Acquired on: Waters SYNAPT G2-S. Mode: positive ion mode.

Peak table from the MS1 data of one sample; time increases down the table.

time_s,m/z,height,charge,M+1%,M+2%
12,333.048,6.3e2,-,-,-
12,335.336,1.0e3,-,-,-
21,280.111,6.3e2,-,-,-
21,348.316,6.1e2,-,-,-
21,436.207,5.1e2,-,-,-
22,324.146,9.1e2,-,-,-
22,488.499,6.3e2,-,-,-
22,460.472,9.4e2,-,-,-
22,346.128,7.3e2,-,-,-
22,280.115,5.2e2,-,-,-
22,544.899,5.1e2,-,-,-
25,388.386,9.2e2,1,34,-
25,327.374,5.7e2,-,-,-
25,544.908,5.9e2,-,-,-
25,356.065,4.9e2,-,-,-
26,1132.286,9.6e2,-,-,-
26,335.333,8.0e2,-,-,-
30,333.143,5.0e2,-,-,-
32,104.069,5.8e2,-,-,-
32,388.389,6.9e2,-,-,-
35,346.304,9.1e2,-,-,-
35,530.884,6.5e2,-,-,-
35,1129.312,6.2e2,-,-,-
35,1059.276,6.0e2,-,-,-
35,359.117,5.1e2,-,-,-
35,570.584,9.8e2,-,-,-
35,530.878,7.5e2,-,-,-
38,1132.299,5.8e2,-,-,-
39,332.932,7.0e2,-,-,-
39,544.912,8.1e2,-,-,-
39,533.877,5.3e2,-,-,-
39,114.891,8.9e2,-,-,-
39,542.911,7.6e2,-,-,-
39,460.474,7.0e2,-,-,-
39,212.232,6.2e2,-,-,-
39,522.587,5.8e2,-,-,-
39,570.908,5.3e2,-,-,-
40,910.251,5.3e2,-,-,-
40,515.226,5.1e2,-,-,-
40,286.306,5.0e2,-,-,-
